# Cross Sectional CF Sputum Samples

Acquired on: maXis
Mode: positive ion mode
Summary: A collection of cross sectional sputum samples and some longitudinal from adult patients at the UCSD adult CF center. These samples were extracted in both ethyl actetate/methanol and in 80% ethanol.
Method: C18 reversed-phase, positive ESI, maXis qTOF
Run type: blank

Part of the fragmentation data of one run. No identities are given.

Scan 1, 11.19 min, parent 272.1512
strong (>30%): 148.0855 230.1359
medium (5-30%): 121.0714 128.1450 136.0982 147.8658 149.0696 172.0860 190.1068 210.0915 215.0855 229.1389 230.1842 256.1527

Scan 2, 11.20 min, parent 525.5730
strong (>30%): 480.5167 481.5147
medium (5-30%): 184.8968 206.8938 220.0822 241.0251 254.2892 256.2578 257.2707 323.9597 354.1775 482.5265 522.5978 523.6011

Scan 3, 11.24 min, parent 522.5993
strong (>30%): 480.5174 522.5989
medium (5-30%): 102.9891 125.1295 147.1149 148.9288 176.0629 226.9533 237.9823 268.2912 337.1037 381.3158 469.2318 481.5119

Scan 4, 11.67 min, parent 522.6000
strong (>30%): 522.6006
medium (5-30%): 270.3137
weak (<5%): 85.1046 89.0609 124.1114 134.9993 151.0084 158.9643 217.0440 293.1400 339.1448 397.6529 475.7065 479.6559

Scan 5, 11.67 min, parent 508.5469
strong (>30%): 508.5484
medium (5-30%): 90.9772 161.0086 195.9710 215.9968 216.9181 249.1139 254.2496 271.2788 282.2769 282.3220 284.2920 366.1720 371.8389

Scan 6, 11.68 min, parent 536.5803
strong (>30%): 282.2799 536.5798
medium (5-30%): 111.1227 116.1082 191.0322 216.9191 281.2979 283.2878 284.2926 287.0252 299.3119 313.0446 326.3410 354.1338

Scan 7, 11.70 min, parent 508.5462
strong (>30%): 254.2429 282.2744 508.5477
medium (5-30%): 212.0435 212.1014 253.2652 255.2513 256.2711 277.1446 302.9814 371.1628 383.3755 417.9668 466.6640

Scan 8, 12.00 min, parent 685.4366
strong (>30%): 226.9512 685.4332
medium (5-30%): 90.9770 107.9683 245.0105 255.1326 258.8133 284.7019 344.8606 404.1237 411.3168 483.7996 484.7095 649.4474

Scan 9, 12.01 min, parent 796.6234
strong (>30%): 184.0721
medium (5-30%): 136.0843 136.1191 164.0061 186.1207 216.9244 226.9502 352.8994 542.4883 543.5009 667.4924 669.5443 670.5450 728.5730

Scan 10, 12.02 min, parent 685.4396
strong (>30%): 685.4396
medium (5-30%): 133.0864 149.1087 216.9195 227.9581 231.0903 246.8813 327.0266 391.0437 437.2921 526.9699 551.1024 573.3591 611.3788

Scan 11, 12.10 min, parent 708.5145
strong (>30%): 551.3275 607.3942
medium (5-30%): 110.0563 117.0910 184.0724 184.1462 191.0152 295.0620 439.2051 495.2660 552.3325 553.3287 608.4043 663.4539

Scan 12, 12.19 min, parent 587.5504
strong (>30%): 587.5525
medium (5-30%): 134.0167 172.1181 176.0260 186.0230 216.9160 226.9502 238.8542 270.9680 277.1749 315.0092 317.9304 324.8925 564.9783

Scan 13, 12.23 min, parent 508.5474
strong (>30%): 176.0641 508.5490
medium (5-30%): 90.9765 104.0105 133.0875 152.1167 158.9589 190.0165 216.9195 217.2046 229.0067 230.9844 314.1633 372.9659

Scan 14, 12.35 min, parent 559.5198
strong (>30%): 216.9188 559.5202
medium (5-30%): 135.0044 158.9646 162.9982 191.0097 217.9170 312.1649 363.9072 368.9760 384.9856 389.9199 476.4642 557.4658

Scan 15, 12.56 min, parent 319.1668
strong (>30%): 213.1116 237.1092 278.1424 319.1651
medium (5-30%): 107.0594 109.0756 177.1092 211.1097 214.1149 216.0927 238.1071 242.1314 261.1113 261.1597

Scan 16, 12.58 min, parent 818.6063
strong (>30%): 184.0728
medium (5-30%): 125.0029 146.9801 251.1664 326.8899 459.2424 613.5430 635.5413 635.6407 666.4933 759.5241 760.5472 761.5309 818.6071

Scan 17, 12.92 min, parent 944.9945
strong (>30%): 126.0272 273.9473 359.2195 366.1500 520.5235 521.5160 637.6863 641.7036 716.2192 778.5848 790.0365 820.7648 832.5903 935.7159
